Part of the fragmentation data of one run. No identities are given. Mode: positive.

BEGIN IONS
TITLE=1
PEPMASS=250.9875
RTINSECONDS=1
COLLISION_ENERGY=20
241.9875 100
223.9761 95
250.9870 70
196.9649 55
END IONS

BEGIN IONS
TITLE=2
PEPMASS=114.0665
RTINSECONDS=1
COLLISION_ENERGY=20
70.0647 100
114.0663 99
END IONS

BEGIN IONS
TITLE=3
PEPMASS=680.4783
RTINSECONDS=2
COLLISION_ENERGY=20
663.4506 100
664.4583 39
607.3908 17
665.4554 14
END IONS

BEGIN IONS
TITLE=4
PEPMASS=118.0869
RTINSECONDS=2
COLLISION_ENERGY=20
72.0805 100
END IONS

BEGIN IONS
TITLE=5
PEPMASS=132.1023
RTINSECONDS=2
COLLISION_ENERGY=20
86.0964 100
END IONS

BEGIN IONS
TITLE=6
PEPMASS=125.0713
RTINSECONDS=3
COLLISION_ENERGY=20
125.0714 100
END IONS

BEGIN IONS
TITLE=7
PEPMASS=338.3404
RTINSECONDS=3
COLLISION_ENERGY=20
338.3416 100
90.0560 71
END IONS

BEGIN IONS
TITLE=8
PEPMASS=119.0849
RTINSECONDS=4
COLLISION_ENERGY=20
72.0810 100
END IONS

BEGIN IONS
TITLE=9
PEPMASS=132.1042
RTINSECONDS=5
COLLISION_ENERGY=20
86.0966 100
89.0718 39
END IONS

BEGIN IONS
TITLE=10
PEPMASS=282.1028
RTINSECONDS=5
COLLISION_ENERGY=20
282.1013 100
73.0278 93
END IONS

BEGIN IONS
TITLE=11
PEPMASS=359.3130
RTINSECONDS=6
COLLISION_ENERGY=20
163.0772 100
END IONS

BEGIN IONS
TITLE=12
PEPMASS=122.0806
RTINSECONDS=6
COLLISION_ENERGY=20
122.0974 100
END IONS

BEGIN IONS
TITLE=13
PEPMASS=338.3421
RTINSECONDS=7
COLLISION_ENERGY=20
338.3383 100
90.0546 82
END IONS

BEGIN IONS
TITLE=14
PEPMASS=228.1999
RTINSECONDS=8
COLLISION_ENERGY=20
95.0856 100
109.1018 42
END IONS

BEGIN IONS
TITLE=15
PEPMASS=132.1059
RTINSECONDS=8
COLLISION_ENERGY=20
86.0962 100
END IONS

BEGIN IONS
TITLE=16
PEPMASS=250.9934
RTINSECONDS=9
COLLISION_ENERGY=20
223.9752 100
196.9666 96
241.9862 86
END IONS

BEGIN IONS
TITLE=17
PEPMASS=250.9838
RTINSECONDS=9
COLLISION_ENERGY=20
223.9765 100
241.9860 73
196.9659 58
END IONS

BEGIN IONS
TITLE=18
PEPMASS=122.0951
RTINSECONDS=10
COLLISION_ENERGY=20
122.0975 100
END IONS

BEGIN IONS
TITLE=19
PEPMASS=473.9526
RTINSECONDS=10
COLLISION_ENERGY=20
473.9567 100
END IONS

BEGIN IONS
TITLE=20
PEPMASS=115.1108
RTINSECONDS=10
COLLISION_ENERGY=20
72.0808 100
70.0649 65
END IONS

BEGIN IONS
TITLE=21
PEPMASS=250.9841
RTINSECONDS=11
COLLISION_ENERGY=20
241.9871 100
223.9751 80
250.9865 51
196.9667 40
END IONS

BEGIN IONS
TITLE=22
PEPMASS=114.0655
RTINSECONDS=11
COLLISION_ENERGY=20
114.0663 100
70.0653 79
END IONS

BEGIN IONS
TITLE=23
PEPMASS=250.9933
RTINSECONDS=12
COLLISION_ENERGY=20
241.9872 100
223.9771 80
196.9668 45
END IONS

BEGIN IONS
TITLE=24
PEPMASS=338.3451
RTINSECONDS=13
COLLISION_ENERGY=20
338.3420 100
90.0551 93
END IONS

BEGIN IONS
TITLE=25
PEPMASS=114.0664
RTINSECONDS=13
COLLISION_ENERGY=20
114.0671 100
70.0655 80
END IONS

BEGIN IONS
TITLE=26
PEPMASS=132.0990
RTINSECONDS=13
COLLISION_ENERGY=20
86.0966 100
69.0701 20
END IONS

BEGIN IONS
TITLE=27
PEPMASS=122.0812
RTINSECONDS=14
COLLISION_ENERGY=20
122.0975 100
END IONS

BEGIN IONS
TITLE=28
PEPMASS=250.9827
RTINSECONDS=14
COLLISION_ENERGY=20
223.9758 100
241.9861 88
196.9652 47
END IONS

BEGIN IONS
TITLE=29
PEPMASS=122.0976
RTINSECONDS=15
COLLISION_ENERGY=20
122.0968 100
END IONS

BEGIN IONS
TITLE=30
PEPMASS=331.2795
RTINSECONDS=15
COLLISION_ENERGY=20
91.0542 100
END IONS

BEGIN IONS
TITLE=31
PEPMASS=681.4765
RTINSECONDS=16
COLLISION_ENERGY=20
663.4540 100
664.4592 62
607.3921 26
665.4592 19
608.3936 13
END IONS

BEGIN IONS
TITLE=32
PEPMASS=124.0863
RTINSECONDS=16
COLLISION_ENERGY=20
122.0976 100
84.0436 99
END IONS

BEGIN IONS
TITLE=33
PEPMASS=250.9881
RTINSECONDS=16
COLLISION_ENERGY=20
223.9760 100
241.9870 87
250.9875 68
196.9670 53
END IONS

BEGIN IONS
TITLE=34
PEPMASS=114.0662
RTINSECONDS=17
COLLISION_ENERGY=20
114.0658 100
70.0647 98
END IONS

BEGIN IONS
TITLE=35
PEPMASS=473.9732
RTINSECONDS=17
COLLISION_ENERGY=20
473.9576 100
END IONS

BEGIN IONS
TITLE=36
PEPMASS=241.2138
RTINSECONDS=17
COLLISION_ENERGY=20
160.0972 100
END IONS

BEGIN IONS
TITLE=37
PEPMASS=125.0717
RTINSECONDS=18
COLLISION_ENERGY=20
84.0438 100
END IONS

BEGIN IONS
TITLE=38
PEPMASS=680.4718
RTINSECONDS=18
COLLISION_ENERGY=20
663.4512 100
664.4582 54
607.3959 23
665.4601 13
608.3963 10
END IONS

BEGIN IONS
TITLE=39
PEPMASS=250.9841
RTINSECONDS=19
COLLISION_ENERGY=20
223.9762 100
241.9868 97
196.9655 59
250.9875 38
END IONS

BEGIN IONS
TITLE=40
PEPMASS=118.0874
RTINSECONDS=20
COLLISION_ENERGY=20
72.0811 100
END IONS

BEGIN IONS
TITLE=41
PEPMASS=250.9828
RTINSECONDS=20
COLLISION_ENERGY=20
223.9772 100
241.9873 86
196.9667 81
250.9860 47
END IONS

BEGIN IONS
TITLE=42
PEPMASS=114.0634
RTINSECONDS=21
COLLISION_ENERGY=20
114.0663 100
70.0655 93
END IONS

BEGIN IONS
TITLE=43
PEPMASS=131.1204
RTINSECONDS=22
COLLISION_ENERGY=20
86.0964 100
131.1176 33
72.0441 23
END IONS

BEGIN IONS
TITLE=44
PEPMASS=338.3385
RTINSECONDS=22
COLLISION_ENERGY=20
338.3409 100
END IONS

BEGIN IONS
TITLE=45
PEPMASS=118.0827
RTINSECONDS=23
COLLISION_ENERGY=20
72.0808 100
END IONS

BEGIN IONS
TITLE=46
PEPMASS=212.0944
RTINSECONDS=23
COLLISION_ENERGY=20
212.0941 100
END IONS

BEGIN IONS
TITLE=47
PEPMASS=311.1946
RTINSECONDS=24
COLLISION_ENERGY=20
91.0540 100
149.0242 49
311.1975 41
END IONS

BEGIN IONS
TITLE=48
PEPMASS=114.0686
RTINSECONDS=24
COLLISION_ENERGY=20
70.0649 100
114.0669 53
END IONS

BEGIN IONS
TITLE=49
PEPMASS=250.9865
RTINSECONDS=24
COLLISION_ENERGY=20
223.9764 100
241.9876 84
196.9647 71
250.9857 36
END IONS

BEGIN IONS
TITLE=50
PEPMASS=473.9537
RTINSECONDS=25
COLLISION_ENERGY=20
464.9563 100
END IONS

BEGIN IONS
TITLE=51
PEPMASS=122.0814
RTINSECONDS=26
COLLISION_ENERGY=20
122.0973 100
END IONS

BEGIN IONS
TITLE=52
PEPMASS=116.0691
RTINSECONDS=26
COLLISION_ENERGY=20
72.0810 100
70.0653 25
END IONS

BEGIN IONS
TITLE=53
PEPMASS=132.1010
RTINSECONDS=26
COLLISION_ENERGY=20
86.0965 100
END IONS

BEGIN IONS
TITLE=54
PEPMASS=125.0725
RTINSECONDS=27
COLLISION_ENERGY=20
125.0719 100
END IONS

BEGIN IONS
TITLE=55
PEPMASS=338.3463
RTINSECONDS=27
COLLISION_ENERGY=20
90.0549 100
END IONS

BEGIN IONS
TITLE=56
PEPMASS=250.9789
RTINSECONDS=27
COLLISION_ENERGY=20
223.9762 100
241.9872 74
196.9657 51
END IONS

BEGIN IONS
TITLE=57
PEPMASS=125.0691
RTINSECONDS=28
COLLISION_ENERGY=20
125.0721 100
END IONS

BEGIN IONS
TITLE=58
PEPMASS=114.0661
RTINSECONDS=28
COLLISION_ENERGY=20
70.0646 100
114.0663 76
END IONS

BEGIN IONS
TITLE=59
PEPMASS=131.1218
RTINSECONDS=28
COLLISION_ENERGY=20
86.0966 100
END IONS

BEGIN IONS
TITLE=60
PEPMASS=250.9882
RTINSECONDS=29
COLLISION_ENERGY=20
223.9759 100
241.9866 100
196.9662 68
250.9866 60
END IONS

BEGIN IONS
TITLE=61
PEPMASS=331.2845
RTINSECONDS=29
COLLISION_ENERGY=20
91.0541 100
149.0219 41
END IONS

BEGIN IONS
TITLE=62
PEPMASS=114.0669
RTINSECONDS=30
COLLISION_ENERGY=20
114.0668 100
70.0649 70
END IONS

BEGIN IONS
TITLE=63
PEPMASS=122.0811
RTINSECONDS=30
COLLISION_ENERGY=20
122.0969 100
END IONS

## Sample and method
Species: Homo sapiens
MS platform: Bruker Impact II QqTOF
Material: serum
Method: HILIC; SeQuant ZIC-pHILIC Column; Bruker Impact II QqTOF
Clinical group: compensated NAFLD-related cirrhosis
This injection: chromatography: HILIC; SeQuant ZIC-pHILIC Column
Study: Cirrhosis-related metabolomics study
